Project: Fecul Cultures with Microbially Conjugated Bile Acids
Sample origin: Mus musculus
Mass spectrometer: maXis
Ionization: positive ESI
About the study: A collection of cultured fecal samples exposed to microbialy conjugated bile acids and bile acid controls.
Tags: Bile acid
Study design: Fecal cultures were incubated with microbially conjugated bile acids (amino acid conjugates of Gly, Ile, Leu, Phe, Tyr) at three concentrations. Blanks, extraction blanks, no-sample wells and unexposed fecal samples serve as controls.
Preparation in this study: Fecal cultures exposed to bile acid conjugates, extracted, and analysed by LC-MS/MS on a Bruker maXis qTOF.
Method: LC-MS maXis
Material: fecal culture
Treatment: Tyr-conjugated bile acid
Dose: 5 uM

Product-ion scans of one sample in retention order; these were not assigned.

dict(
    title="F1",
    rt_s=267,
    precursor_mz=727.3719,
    mz_values=[155.0832, 158.1391, 183.1437, 185.1250, 211.1367, 227.0984, 229.1504, 233.1259, 244.0940, 249.1667, 262.1217, 279.1325, 280.1345, 281.1322, 337.1013, 458.7437, 488.7372, 539.2495, 540.2516, 541.2676, 598.7986, 618.2839, 630.3438, 635.4023, 637.3353, 652.3280, 653.3278, 717.3417],
    intensity_values=[23, 25, 27, 52, 32, 26, 89, 26, 28, 20, 22, 1000, 143, 31, 21, 22, 23, 100, 28, 25, 24, 60, 20, 21, 24, 30, 24, 28]
)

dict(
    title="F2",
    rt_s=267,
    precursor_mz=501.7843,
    mz_values=[120.0797, 127.0835, 136.0738, 155.0812, 185.1642, 213.1571, 214.1613, 217.1343, 229.1533, 230.1597, 233.1267, 245.1271, 246.1324, 252.1358, 261.1211, 262.1273, 286.1772, 332.2313, 358.2086, 371.2011, 374.2238, 376.2185, 383.2268, 384.2347, 388.1787, 399.2057, 408.1853, 473.2910],
    intensity_values=[216, 117, 208, 149, 495, 301, 76, 307, 1000, 82, 90, 236, 99, 83, 199, 63, 259, 50, 97, 55, 54, 52, 418, 80, 63, 299, 58, 58]
)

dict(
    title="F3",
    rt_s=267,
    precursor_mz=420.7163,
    mz_values=[110.0678, 130.0616, 132.0811, 132.0967, 136.0742, 142.0828, 144.0755, 159.0858, 170.0609, 187.1046, 188.1071, 229.1519, 230.1529, 248.1049, 250.1147, 251.1471, 260.1043, 277.1367, 284.1492, 299.1382, 305.1276, 306.1293, 322.1535, 323.1508, 333.1154, 337.1964, 350.1473, 351.1514],
    intensity_values=[125, 99, 74, 76, 264, 131, 106, 125, 70, 338, 91, 1000, 105, 96, 115, 64, 77, 68, 65, 95, 104, 89, 757, 153, 63, 60, 374, 103]
)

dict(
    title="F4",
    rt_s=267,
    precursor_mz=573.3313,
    mz_values=[110.0739, 120.0778, 132.1026, 136.0470, 136.0728, 147.0739, 183.1351, 183.1513, 201.1143, 219.1574, 227.1013, 229.1528, 230.1564, 235.1102, 243.1417, 244.1279, 245.1105, 245.1324, 249.1071, 268.1734, 338.1885, 364.2414, 399.1996, 429.2004, 431.2340, 439.2368, 461.2996, 463.2585],
    intensity_values=[58, 67, 57, 60, 111, 102, 58, 70, 147, 69, 97, 1000, 139, 58, 100, 400, 61, 75, 64, 73, 61, 101, 56, 55, 67, 61, 65, 72]
)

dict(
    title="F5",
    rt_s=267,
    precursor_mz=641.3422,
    mz_values=[86.0944, 120.0883, 127.0903, 136.0454, 181.1037, 183.1409, 187.1100, 201.1037, 229.1521, 230.1589, 231.1510, 243.1257, 251.1376, 273.0730, 292.1669, 323.1835, 345.1227, 364.2366, 383.1993, 458.1754, 461.2822, 478.2469, 526.1894, 542.2649, 574.3555, 583.3154, 628.3823, 641.3367],
    intensity_values=[142, 81, 61, 61, 62, 86, 138, 77, 1000, 343, 55, 63, 116, 64, 70, 55, 66, 73, 59, 78, 119, 66, 64, 84, 88, 57, 58, 199]
)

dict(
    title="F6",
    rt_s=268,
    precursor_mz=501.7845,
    mz_values=[86.0945, 120.0754, 136.0729, 155.0767, 184.1454, 185.1630, 186.1703, 213.1579, 217.1310, 229.1510, 230.1573, 245.1266, 246.1308, 252.1285, 261.1192, 286.1749, 337.2225, 371.2126, 376.2220, 377.2227, 380.1945, 383.2272, 389.1808, 399.2024, 400.2083, 408.1818, 409.1928, 417.2079],
    intensity_values=[165, 102, 376, 102, 76, 439, 84, 293, 325, 1000, 162, 336, 103, 65, 79, 230, 87, 57, 69, 63, 77, 464, 54, 246, 76, 62, 78, 55]
)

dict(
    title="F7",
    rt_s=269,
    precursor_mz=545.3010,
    mz_values=[120.0788, 136.0728, 155.0793, 173.1255, 174.1280, 201.1210, 202.1239, 217.1323, 229.1516, 230.1554, 235.1411, 245.1255, 252.1305, 255.1679, 261.1191, 263.1389, 286.1729, 300.1886, 301.1944, 337.2193, 371.2020, 383.2263, 384.2283, 399.1985, 400.2014, 408.1916, 463.2538, 530.2908],
    intensity_values=[53, 92, 116, 703, 49, 884, 111, 115, 1000, 108, 104, 174, 49, 86, 100, 76, 287, 543, 77, 57, 44, 931, 204, 180, 46, 53, 79, 90]
)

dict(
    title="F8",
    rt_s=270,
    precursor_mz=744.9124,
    mz_values=[169.1285, 197.1308, 229.1520, 230.1556, 231.1602, 302.1541, 338.1329, 339.1320, 367.2308, 409.2031, 410.2132, 437.2013, 438.2018, 439.2037, 441.3067, 473.2736, 522.2892, 530.2936, 531.3033, 550.2855, 551.2924, 607.3152, 608.3023, 624.8674, 625.3685, 686.3937, 687.4022, 742.4393],
    intensity_values=[153, 20, 1000, 131, 43, 32, 93, 31, 17, 176, 26, 483, 131, 23, 19, 19, 45, 47, 37, 241, 57, 118, 24, 26, 36, 79, 38, 26]
)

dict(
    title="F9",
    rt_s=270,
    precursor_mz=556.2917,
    mz_values=[86.0893, 121.0849, 130.0526, 132.1029, 136.0759, 137.0785, 157.0934, 157.1787, 173.1250, 174.1299, 183.1529, 200.1337, 201.1225, 202.1246, 229.1520, 230.1110, 235.1380, 255.1703, 261.1131, 263.1327, 300.1892, 322.1758, 325.2701, 342.1796, 383.2248, 405.2034, 463.2447, 530.2998],
    intensity_values=[72, 73, 67, 114, 238, 87, 67, 72, 1000, 80, 97, 94, 943, 260, 472, 69, 133, 124, 67, 156, 743, 95, 74, 128, 386, 95, 94, 87]
)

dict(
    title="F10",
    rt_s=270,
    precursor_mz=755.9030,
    mz_values=[136.0760, 169.1337, 212.1055, 229.1528, 230.1133, 230.1547, 231.1531, 274.1521, 295.1575, 302.1368, 344.1469, 371.1894, 383.2254, 394.2112, 409.2016, 437.2017, 438.2043, 463.2640, 522.2871, 526.2675, 532.2846, 550.2851, 551.2916, 604.2968, 607.3023, 608.2934, 686.3946, 755.9082],
    intensity_values=[73, 255, 72, 1000, 96, 231, 69, 90, 71, 87, 69, 92, 81, 72, 205, 445, 193, 70, 169, 76, 115, 447, 76, 69, 179, 72, 151, 275]
)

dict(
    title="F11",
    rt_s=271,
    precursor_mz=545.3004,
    mz_values=[120.0800, 136.0735, 155.0796, 173.1258, 174.1277, 201.1214, 202.1248, 217.1308, 229.1519, 230.1548, 235.1407, 245.1232, 261.1235, 263.1373, 286.1738, 287.1763, 298.1736, 300.1898, 301.1926, 337.2197, 365.2167, 383.2263, 384.2271, 399.1995, 408.1825, 463.2485, 464.2557, 530.2983],
    intensity_values=[53, 73, 60, 590, 57, 742, 121, 119, 843, 95, 79, 204, 78, 87, 135, 41, 42, 604, 127, 54, 49, 1000, 192, 169, 44, 83, 51, 60]
)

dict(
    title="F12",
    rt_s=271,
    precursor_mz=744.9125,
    mz_values=[136.0772, 169.1302, 197.1263, 229.1523, 230.1549, 244.1232, 310.2068, 338.1302, 367.2331, 409.2059, 410.2146, 437.1987, 438.2059, 439.2002, 473.2758, 522.2914, 526.8145, 530.2937, 531.2974, 550.2805, 551.2857, 552.2922, 607.3013, 608.3057, 683.3953, 686.3950, 687.3913, 744.9041],
    intensity_values=[26, 98, 45, 1000, 136, 17, 40, 98, 20, 142, 37, 500, 63, 32, 20, 29, 17, 68, 21, 283, 86, 18, 109, 34, 15, 70, 24, 22]
)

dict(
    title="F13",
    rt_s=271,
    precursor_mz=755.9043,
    mz_values=[120.0780, 136.0724, 169.1354, 187.1086, 229.1511, 230.1555, 263.1346, 268.1453, 295.1393, 302.1504, 333.1717, 338.1420, 360.1886, 371.1932, 394.2076, 395.2119, 409.2017, 411.1748, 437.2034, 522.2861, 527.3144, 531.2967, 550.2818, 551.2958, 576.7845, 607.3002, 686.3858, 755.8935],
    intensity_values=[62, 103, 68, 63, 1000, 71, 90, 60, 219, 118, 73, 77, 88, 98, 77, 89, 91, 74, 292, 110, 93, 110, 223, 88, 63, 103, 139, 299]
)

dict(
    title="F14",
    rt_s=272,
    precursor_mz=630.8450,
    mz_values=[86.0962, 136.0721, 183.1484, 187.1059, 188.1099, 199.1791, 215.1009, 227.1729, 229.1526, 230.1555, 231.1552, 251.1512, 292.1260, 344.1436, 421.1679, 461.2843, 479.2617, 608.3048, 630.8474],
    intensity_values=[10, 14, 18, 196, 17, 16, 83, 11, 1000, 128, 14, 16, 10, 15, 12, 19, 11, 17, 14]
)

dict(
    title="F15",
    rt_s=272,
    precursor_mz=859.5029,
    mz_values=[215.1352, 229.1570, 230.1066, 231.1661, 258.1064, 322.1367, 324.2252, 409.2083, 437.1938, 438.1975, 441.3027, 442.3072, 454.2206, 455.2264, 496.3081, 497.3093, 550.2806, 567.3094, 607.3093, 624.3359, 625.3400, 730.9456, 731.4600, 800.9700, 801.4589, 801.9638, 850.5012, 859.4988],
    intensity_values=[81, 74, 62, 98, 589, 68, 92, 55, 185, 69, 294, 67, 105, 74, 109, 81, 96, 273, 66, 109, 95, 145, 67, 83, 63, 83, 64, 1000]
)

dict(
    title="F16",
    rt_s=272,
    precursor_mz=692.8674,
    mz_values=[120.0804, 171.1111, 200.1369, 204.1357, 217.1273, 229.1517, 245.1126, 246.1214, 247.1439, 267.1484, 268.1519, 295.1435, 296.1470, 297.1541, 318.1808, 351.1965, 366.1785, 394.2119, 395.2123, 396.2145, 437.2503, 438.2592, 450.2814, 465.2494, 466.2470, 583.3251, 676.3682, 692.8740],
    intensity_values=[212, 48, 52, 94, 28, 77, 217, 40, 28, 404, 148, 1000, 175, 44, 64, 50, 31, 565, 131, 36, 52, 27, 50, 336, 94, 43, 68, 51]
)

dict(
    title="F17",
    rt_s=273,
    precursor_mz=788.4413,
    mz_values=[116.0683, 183.1501, 187.1423, 188.1428, 211.1418, 215.1385, 229.1525, 230.1577, 231.1583, 288.2006, 316.1809, 342.2395, 343.2339, 431.2215, 432.1995, 439.2807, 502.2852, 503.2790, 530.2842, 531.2809, 567.7899, 608.3118, 642.3105, 689.4348, 691.4254, 788.4377],
    intensity_values=[11, 21, 210, 13, 14, 140, 1000, 116, 16, 11, 28, 11, 12, 37, 16, 51, 23, 11, 56, 32, 13, 10, 14, 21, 11, 103]
)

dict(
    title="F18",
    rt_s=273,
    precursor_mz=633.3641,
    mz_values=[86.0936, 102.0538, 136.0747, 169.1320, 187.1057, 188.1090, 199.1768, 215.1004, 216.1032, 229.1522, 230.1552, 251.1475, 344.1441, 421.1665, 439.2867, 479.2555, 608.3113, 630.8353, 631.8408],
    intensity_values=[14, 10, 16, 14, 198, 20, 20, 83, 12, 1000, 165, 14, 15, 12, 11, 12, 15, 10, 12]
)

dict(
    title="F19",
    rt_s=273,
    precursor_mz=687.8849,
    mz_values=[87.1025, 155.0771, 164.0868, 169.1327, 199.1295, 215.1369, 216.1385, 228.1295, 229.1513, 233.1604, 261.1562, 263.1372, 267.1487, 272.1581, 295.1426, 310.2165, 335.1069, 374.2429, 385.2384, 385.2673, 438.2008, 445.2762, 459.2653, 465.2654, 503.2857, 581.3621, 665.3655, 681.3160],
    intensity_values=[47, 84, 51, 62, 51, 1000, 235, 51, 83, 114, 53, 112, 78, 733, 59, 54, 52, 53, 83, 58, 57, 51, 48, 54, 47, 162, 51, 69]
)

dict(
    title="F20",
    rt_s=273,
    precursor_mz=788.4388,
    mz_values=[187.1407, 188.1437, 215.1361, 216.1387, 229.1511, 230.1534, 231.1562, 245.1147, 271.1678, 316.1828, 342.2343, 413.1947, 417.1886, 431.2091, 432.2126, 439.2798, 440.2899, 502.2831, 512.2747, 530.2745, 531.2860, 552.3750, 553.3749, 659.3217, 660.3259, 674.3549, 689.4274, 788.4401],
    intensity_values=[221, 37, 190, 31, 1000, 177, 22, 11, 11, 57, 20, 14, 12, 62, 19, 60, 14, 37, 27, 64, 16, 25, 11, 15, 20, 12, 34, 98]
)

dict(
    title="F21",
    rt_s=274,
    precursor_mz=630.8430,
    mz_values=[136.0713, 187.1056, 188.1050, 199.1772, 215.0998, 227.1747, 229.1529, 230.1554, 231.1675, 249.1584, 251.1467, 258.1002, 292.1276, 344.1408, 421.1728, 574.3710, 608.3036],
    intensity_values=[22, 182, 11, 17, 65, 25, 1000, 102, 24, 11, 17, 12, 18, 21, 17, 10, 12]
)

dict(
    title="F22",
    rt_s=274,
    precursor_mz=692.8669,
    mz_values=[120.0782, 200.1381, 204.1379, 228.1308, 229.1533, 242.1474, 245.1112, 246.1159, 267.1454, 268.1536, 295.1415, 296.1467, 318.1764, 319.1821, 342.1844, 355.1657, 394.2083, 395.2101, 396.2276, 437.2536, 455.2631, 465.2475, 466.2503, 583.3190, 584.3148, 638.3548, 676.3555, 682.3862],
    intensity_values=[94, 223, 37, 186, 122, 59, 1000, 106, 394, 97, 616, 155, 72, 50, 108, 39, 351, 79, 40, 53, 56, 189, 63, 256, 65, 46, 76, 38]
)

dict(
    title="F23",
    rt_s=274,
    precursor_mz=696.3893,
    mz_values=[101.0697, 120.0794, 155.1113, 183.1099, 197.1262, 200.1374, 201.1384, 228.1325, 229.1499, 245.1109, 246.1130, 267.1456, 268.1507, 295.1403, 314.1850, 342.1802, 343.1800, 373.1672, 394.2097, 395.2152, 455.2621, 457.2632, 465.2430, 472.2852, 583.3195, 584.3248, 638.3497, 682.3946],
    intensity_values=[23, 29, 21, 32, 26, 294, 40, 164, 57, 1000, 119, 51, 33, 103, 41, 77, 21, 31, 50, 47, 67, 20, 34, 45, 211, 94, 27, 36]
)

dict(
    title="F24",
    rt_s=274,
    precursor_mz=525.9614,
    mz_values=[110.0723, 118.0847, 142.1169, 169.0837, 171.0724, 183.1094, 187.1431, 188.1507, 189.0839, 195.0742, 211.1420, 215.1364, 217.0822, 223.0501, 223.1616, 227.1086, 229.1526, 230.1525, 251.1506, 252.1504, 268.1607, 279.1106, 288.1434, 295.1452, 298.0944, 316.1957, 431.1925],
    intensity_values=[80, 28, 41, 45, 28, 60, 1000, 51, 66, 42, 49, 266, 51, 28, 40, 34, 464, 98, 63, 36, 39, 29, 61, 40, 29, 56, 32]
)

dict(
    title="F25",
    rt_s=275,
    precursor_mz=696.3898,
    mz_values=[148.0568, 187.1037, 197.1272, 200.1364, 201.1390, 228.1330, 229.1337, 245.1102, 246.1149, 247.1170, 267.1435, 295.1381, 308.2006, 314.1835, 342.1756, 343.1805, 355.1578, 394.2108, 455.2573, 456.2694, 472.2847, 486.2715, 555.3513, 583.3207, 584.3266, 585.3309, 638.3491, 682.3923],
    intensity_values=[23, 16, 26, 319, 21, 217, 25, 1000, 78, 34, 22, 18, 22, 36, 59, 17, 31, 25, 97, 25, 42, 19, 17, 207, 56, 21, 36, 26]
)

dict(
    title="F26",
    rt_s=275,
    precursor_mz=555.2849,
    mz_values=[120.0792, 121.0815, 199.1071, 217.1291, 219.1471, 220.1510, 223.1061, 224.1096, 227.1004, 245.1236, 247.1409, 248.1463, 296.1604, 299.1721, 316.1619, 318.1779, 322.1740, 326.1667, 327.1734, 374.1723, 415.2290, 443.2204, 455.2329, 471.2190, 472.2216, 473.2301, 534.3040, 548.2671],
    intensity_values=[1000, 77, 50, 126, 378, 53, 734, 127, 270, 146, 270, 35, 30, 31, 53, 102, 55, 166, 39, 31, 66, 36, 29, 163, 76, 76, 34, 86]
)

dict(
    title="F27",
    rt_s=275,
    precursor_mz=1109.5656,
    mz_values=[245.1246, 322.1845, 326.1689, 327.1630, 415.2214, 471.2173, 473.2408, 534.3021, 548.2692, 549.2708, 550.2702, 562.2968, 563.3021, 570.2898, 717.3622, 788.4010, 792.3895, 793.3997, 794.3992, 828.4385, 863.4280, 864.4257, 887.4730, 888.4727, 889.4681, 1034.5500, 1035.5457, 1109.5679],
    intensity_values=[27, 21, 51, 25, 21, 54, 33, 30, 398, 116, 31, 100, 24, 90, 41, 45, 447, 145, 64, 21, 95, 48, 119, 35, 20, 45, 30, 1000]
)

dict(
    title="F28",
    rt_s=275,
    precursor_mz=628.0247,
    mz_values=[86.0945, 136.0718, 137.0781, 169.1318, 181.0948, 185.1637, 187.1051, 197.1226, 211.1393, 213.0838, 215.0988, 227.1713, 229.1518, 230.1523, 231.1660, 232.1732, 245.1084, 275.0976, 292.1224, 293.1288, 308.1373, 321.1158, 393.1724, 394.1968, 421.1650, 422.1705, 480.2567, 617.2903],
    intensity_values=[102, 214, 46, 103, 202, 70, 224, 86, 112, 51, 193, 44, 1000, 116, 489, 65, 85, 83, 413, 71, 43, 40, 49, 49, 256, 138, 42, 47]
)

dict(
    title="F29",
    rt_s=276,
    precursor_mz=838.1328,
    mz_values=[101.0686, 226.1234, 227.0968, 245.1117, 246.1147, 247.1250, 315.1917, 340.1558, 342.1774, 373.1692, 453.2435, 454.2449, 455.2654, 475.2112, 486.2536, 554.3350, 583.3237, 584.3287, 624.3675, 635.3468, 636.3336, 637.3456, 638.3314, 653.3655, 654.3596, 682.3778, 827.4241, 835.2921],
    intensity_values=[25, 25, 28, 1000, 105, 28, 26, 51, 46, 41, 36, 32, 36, 32, 37, 28, 192, 50, 52, 42, 40, 32, 26, 199, 53, 31, 63, 26]
)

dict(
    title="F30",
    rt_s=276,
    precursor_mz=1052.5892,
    mz_values=[245.1113, 246.1127, 322.1412, 344.1782, 373.1743, 394.2109, 421.2096, 453.1989, 583.3143, 584.3112, 588.3000, 589.3033, 647.3002, 648.3132, 659.3394, 709.3743, 710.3701, 764.4515, 827.4276, 828.4261, 829.4196, 905.4412, 906.4481, 941.0112, 969.0341, 969.5356, 970.0102, 1044.0886],
    intensity_values=[1000, 83, 90, 97, 59, 96, 62, 75, 153, 57, 631, 237, 172, 72, 113, 153, 150, 64, 440, 255, 54, 71, 96, 52, 98, 66, 56, 68]
)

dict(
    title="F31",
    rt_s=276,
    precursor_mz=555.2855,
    mz_values=[120.0786, 121.0833, 199.1077, 217.1319, 219.1461, 220.1505, 223.1049, 224.1100, 227.0993, 228.1028, 245.1277, 247.1409, 248.1444, 298.1744, 316.1631, 318.1769, 322.1771, 326.1686, 327.1718, 415.2264, 443.2256, 471.2197, 472.2230, 473.2390, 534.3098, 542.2540, 542.2826, 548.2695],
    intensity_values=[1000, 41, 39, 156, 291, 75, 795, 111, 257, 63, 147, 277, 71, 51, 74, 82, 30, 301, 58, 39, 56, 154, 49, 51, 40, 48, 47, 47]
)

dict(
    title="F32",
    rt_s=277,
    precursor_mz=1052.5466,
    mz_values=[245.1116, 295.1432, 316.1654, 322.1366, 344.1773, 345.1780, 394.2104, 437.2484, 465.2458, 466.2493, 471.2242, 491.2408, 562.2960, 567.2940, 583.3180, 588.2984, 589.3015, 590.3021, 647.2987, 659.3342, 660.3403, 681.3719, 709.3626, 710.3729, 758.4044, 827.4283, 905.4265, 1052.5419],
    intensity_values=[262, 49, 38, 31, 394, 62, 73, 33, 132, 64, 43, 31, 45, 42, 83, 1000, 276, 59, 55, 199, 77, 31, 259, 105, 39, 55, 44, 699]
)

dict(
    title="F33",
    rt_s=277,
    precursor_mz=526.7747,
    mz_values=[118.0837, 120.0787, 169.0930, 187.1424, 199.1041, 217.1305, 227.1009, 228.1048, 229.1164, 229.1513, 245.1250, 247.1246, 267.1462, 268.1501, 295.1413, 296.1438, 316.1623, 318.1746, 326.1698, 344.1785, 345.1824, 374.1673, 392.1915, 394.2102, 465.2494, 466.2490, 471.2186, 491.2517],
    intensity_values=[82, 548, 95, 238, 427, 254, 809, 62, 355, 154, 255, 116, 467, 108, 597, 129, 155, 115, 145, 1000, 140, 63, 80, 342, 207, 61, 132, 77]
)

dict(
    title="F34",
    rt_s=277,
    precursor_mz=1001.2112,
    mz_values=[157.0942, 185.1698, 205.1193, 216.1350, 245.1150, 262.1418, 396.6919, 409.1714, 411.1903, 453.2454, 475.2250, 520.2557, 583.3612, 606.3074, 635.3375, 638.3351, 640.3674, 653.3565, 654.3655, 659.3269, 734.3382, 735.3279, 769.1146, 794.4584, 809.4063, 843.4760, 985.0753, 994.5018],
    intensity_values=[124, 61, 70, 62, 112, 65, 60, 162, 59, 61, 89, 59, 116, 65, 59, 68, 103, 1000, 295, 69, 270, 67, 75, 59, 57, 160, 73, 59]
)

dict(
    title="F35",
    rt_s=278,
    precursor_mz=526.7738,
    mz_values=[118.0829, 120.0784, 121.0820, 183.1109, 187.1447, 199.1058, 217.1306, 227.1002, 228.1041, 229.1185, 229.1536, 245.1244, 247.1251, 267.1459, 268.1487, 295.1420, 296.1454, 316.1624, 326.1691, 344.1786, 345.1777, 387.2346, 394.2121, 395.2138, 397.1891, 463.2325, 465.2506, 471.2248],
    intensity_values=[131, 787, 166, 182, 218, 450, 266, 808, 97, 326, 184, 250, 178, 621, 92, 489, 138, 128, 90, 1000, 140, 77, 304, 130, 91, 68, 292, 109]
)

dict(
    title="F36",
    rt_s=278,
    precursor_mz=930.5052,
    mz_values=[215.1355, 216.1412, 217.1399, 244.0869, 300.1784, 301.1175, 316.1888, 317.1937, 409.2540, 440.2467, 463.2461, 492.2212, 542.3024, 638.3367, 707.3692, 778.8430, 820.9466, 840.7468, 852.4698, 853.4561, 853.5101, 854.4666, 913.0048, 927.4696],
    intensity_values=[1000, 112, 56, 72, 47, 60, 99, 52, 50, 47, 93, 62, 51, 169, 125, 72, 46, 52, 111, 85, 81, 47, 54, 52]
)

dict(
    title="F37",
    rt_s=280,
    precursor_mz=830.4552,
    mz_values=[175.1037, 176.1091, 200.1377, 201.1395, 205.0582, 227.0978, 228.1321, 229.1366, 247.1064, 304.1372, 308.1920, 322.1395, 323.1451, 326.1696, 421.2116, 455.2639, 473.2079, 496.3131, 528.2635, 528.7615, 583.3200, 584.3274, 615.3048, 640.3550, 647.3052, 648.3058, 649.2972, 809.4279],
    intensity_values=[727, 87, 712, 146, 179, 132, 727, 128, 72, 71, 98, 1000, 286, 195, 200, 108, 226, 142, 149, 135, 667, 230, 89, 74, 534, 335, 85, 119]
)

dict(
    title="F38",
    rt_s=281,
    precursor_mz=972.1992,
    mz_values=[175.1056, 215.1408, 229.1114, 247.1059, 322.1394, 327.1715, 341.1576, 395.2569, 421.2113, 537.3195, 581.3486, 583.3289, 635.3589, 636.3427, 636.4012, 647.3047, 648.3100, 649.3068, 653.3647, 654.3651, 655.3578, 776.3422, 790.0678, 793.4475, 826.7354, 843.4903, 909.5050, 933.5263],
    intensity_values=[77, 64, 61, 64, 374, 58, 59, 77, 136, 59, 69, 160, 135, 150, 60, 135, 191, 124, 1000, 279, 128, 67, 73, 66, 58, 77, 71, 118]
)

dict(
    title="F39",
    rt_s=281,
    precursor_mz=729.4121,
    mz_values=[118.0895, 155.1189, 187.1137, 199.1044, 200.1372, 227.1012, 228.1316, 229.1562, 245.1127, 247.1228, 263.1344, 272.1767, 293.1463, 322.1436, 326.1662, 342.1838, 344.1810, 345.1756, 454.2242, 455.2716, 481.2786, 481.7602, 537.2900, 583.3272, 584.2823, 584.3234, 638.3469, 682.4049],
    intensity_values=[70, 97, 95, 162, 586, 133, 183, 173, 110, 141, 75, 77, 85, 125, 69, 101, 1000, 181, 73, 90, 72, 69, 90, 409, 75, 259, 140, 71]
)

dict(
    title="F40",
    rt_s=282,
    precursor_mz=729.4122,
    mz_values=[115.0874, 120.0808, 127.0863, 173.1273, 175.1090, 199.1074, 200.1385, 201.1389, 215.1375, 217.1456, 227.1031, 228.1317, 229.1436, 245.1144, 247.1288, 322.1466, 344.1808, 345.1822, 359.2259, 455.2649, 472.2943, 496.3136, 523.2743, 583.3237, 585.3235, 620.3367, 648.3062, 683.3939],
    intensity_values=[58, 58, 55, 125, 74, 135, 517, 139, 60, 58, 288, 182, 106, 83, 82, 65, 1000, 193, 58, 274, 74, 66, 72, 518, 65, 66, 77, 75]
)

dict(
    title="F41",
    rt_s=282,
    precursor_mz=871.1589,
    mz_values=[135.0470, 193.0780, 200.1369, 207.1006, 227.1096, 228.1358, 229.1509, 244.1387, 285.1208, 301.1934, 324.1759, 344.1816, 345.1874, 346.1863, 453.2452, 456.2682, 537.2977, 540.2776, 583.3271, 630.3519, 635.3698, 636.3453, 638.3553, 653.3615, 654.3713, 694.9769, 739.8538, 865.9253],
    intensity_values=[55, 102, 146, 78, 139, 62, 175, 72, 78, 60, 68, 1000, 258, 77, 55, 92, 89, 59, 183, 63, 108, 59, 56, 345, 148, 69, 106, 55]
)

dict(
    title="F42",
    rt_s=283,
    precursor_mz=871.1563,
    mz_values=[200.1363, 205.1278, 217.1141, 227.1035, 229.1501, 258.1320, 263.1289, 323.1841, 340.1615, 342.1857, 344.1777, 345.1823, 383.2203, 442.2661, 464.2308, 541.2626, 583.3214, 584.3467, 635.3520, 638.3378, 644.8226, 653.3548, 654.3625, 682.3831, 725.4250, 794.9349, 849.1821, 861.4609],
    intensity_values=[76, 95, 65, 223, 237, 80, 69, 73, 101, 158, 1000, 235, 65, 74, 73, 66, 256, 108, 122, 83, 68, 381, 146, 81, 65, 69, 72, 77]
)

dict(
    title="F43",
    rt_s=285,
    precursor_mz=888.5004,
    mz_values=[126.0291, 132.1004, 148.0780, 171.1099, 185.1622, 198.1127, 213.1131, 229.1535, 230.1104, 230.1568, 329.1520, 344.1742, 369.2406, 387.1837, 397.2415, 415.2488, 437.2012, 439.2913, 440.2920, 516.2955, 552.3671, 637.4290, 718.0798, 800.9927],
    intensity_values=[64, 51, 54, 55, 68, 55, 56, 1000, 65, 104, 60, 108, 73, 56, 97, 105, 60, 51, 57, 104, 53, 58, 53, 57]
)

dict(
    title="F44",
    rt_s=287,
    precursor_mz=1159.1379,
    mz_values=[326.1682, 327.1751, 391.2148, 441.2491, 475.2201, 476.2206, 477.2216, 535.3274, 583.3273, 603.2726, 604.2708, 604.2993, 716.3481, 764.4404, 865.4887, 866.4719, 970.5712, 1020.1512, 1057.5414, 1057.6377, 1058.5463, 1059.5355, 1060.5396, 1094.4948, 1149.8073, 1155.5753, 1155.9771, 1156.6163],
    intensity_values=[229, 52, 37, 42, 1000, 269, 103, 42, 84, 88, 85, 83, 42, 93, 63, 55, 39, 60, 339, 48, 332, 129, 88, 39, 48, 41, 60, 58]
)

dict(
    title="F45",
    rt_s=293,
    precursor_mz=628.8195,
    mz_values=[120.0788, 199.1029, 217.1266, 223.1047, 224.1039, 227.0986, 245.1258, 247.1392, 267.1445, 268.1464, 295.1412, 296.1433, 316.1644, 322.1764, 326.1669, 327.1723, 392.1925, 394.2085, 443.2175, 465.2461, 471.2247, 474.2472, 542.2597, 542.2903, 548.2631, 562.2976, 570.2954, 571.3036],
    intensity_values=[523, 81, 38, 1000, 106, 292, 78, 82, 268, 41, 353, 47, 78, 70, 182, 39, 41, 168, 36, 106, 122, 39, 38, 37, 135, 77, 57, 60]
)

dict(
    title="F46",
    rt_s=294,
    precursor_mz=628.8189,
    mz_values=[120.0793, 121.0813, 199.1041, 219.1465, 223.1047, 224.1077, 227.1005, 245.1261, 247.1388, 267.1458, 268.1440, 295.1399, 296.1460, 298.1743, 318.1730, 322.1711, 326.1700, 394.2104, 395.2035, 437.2432, 443.2238, 465.2487, 466.2467, 471.2228, 473.2318, 548.2691, 570.2913, 571.2957],
    intensity_values=[994, 56, 98, 71, 1000, 172, 357, 133, 51, 334, 78, 380, 181, 67, 48, 128, 280, 311, 81, 89, 67, 148, 64, 153, 153, 224, 83, 74]
)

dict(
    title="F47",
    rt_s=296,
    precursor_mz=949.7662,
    mz_values=[227.1054, 245.1108, 246.1146, 247.1216, 300.1919, 301.1951, 312.1681, 326.1717, 340.1558, 342.1882, 353.2390, 373.1736, 409.2467, 454.2265, 455.2638, 556.3385, 583.3145, 584.3292, 585.3268, 638.3359, 707.3651, 827.4172, 828.4212, 829.3831, 837.4225],
    intensity_values=[35, 1000, 169, 72, 34, 47, 43, 38, 42, 57, 34, 36, 38, 34, 69, 38, 174, 75, 34, 61, 86, 62, 40, 35, 41]
)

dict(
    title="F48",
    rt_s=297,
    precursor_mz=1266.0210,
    mz_values=[245.1113, 246.1170, 267.0875, 267.1144, 323.1444, 342.1813, 373.1680, 427.2714, 455.2631, 583.3292, 584.3002, 707.3926, 709.3784, 827.4269, 828.4241, 829.4423, 830.4346, 926.4705, 930.5253, 966.5167, 1189.6787, 1191.4348, 1221.6781, 1226.8296, 1237.6321, 1253.0182, 1260.0715, 1266.0248],
    intensity_values=[1000, 74, 20, 23, 28, 21, 173, 32, 36, 110, 27, 49, 25, 217, 126, 25, 23, 23, 32, 21, 23, 23, 27, 21, 22, 21, 22, 59]
)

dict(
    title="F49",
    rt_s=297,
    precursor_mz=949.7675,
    mz_values=[148.0610, 227.0848, 245.1097, 246.1105, 300.1839, 342.1846, 379.1495, 428.2646, 429.1274, 440.2695, 463.2532, 529.2599, 571.3668, 583.3223, 584.3247, 611.3347, 640.3573, 682.4051, 707.3732, 708.3830, 738.9849, 827.4148, 828.4166, 828.4628, 864.4739, 926.4790, 933.5176],
    intensity_values=[32, 32, 1000, 94, 58, 38, 43, 38, 30, 33, 36, 30, 30, 125, 143, 35, 32, 38, 38, 30, 32, 108, 66, 54, 35, 50, 40]
)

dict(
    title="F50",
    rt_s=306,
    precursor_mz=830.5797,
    mz_values=[245.1530, 253.1587, 271.1685, 272.1717, 317.2267, 335.2365, 336.2394, 353.2471, 354.2518, 355.2513, 371.2589, 372.2600, 373.2618, 389.2694, 390.2711, 391.2781, 407.2795, 408.2863, 424.3057, 425.3095, 426.2552, 426.3131, 429.2603, 447.2700, 629.3872, 629.8966, 813.5536],
    intensity_values=[49, 12, 67, 13, 14, 155, 69, 987, 281, 36, 430, 133, 12, 1000, 232, 47, 101, 28, 669, 201, 16, 40, 191, 50, 14, 13, 20]
)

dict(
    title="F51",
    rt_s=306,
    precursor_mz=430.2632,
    mz_values=[85.0206, 95.0505, 95.0864, 99.0456, 136.1205, 157.1006, 171.1085, 193.1211, 203.1738, 232.0824, 252.1905, 283.1675, 301.0320, 345.1848, 353.2442, 372.2663, 413.1937, 430.2593],
    intensity_values=[60, 66, 58, 53, 58, 95, 59, 148, 54, 59, 87, 52, 51, 53, 147, 60, 51, 1000]
)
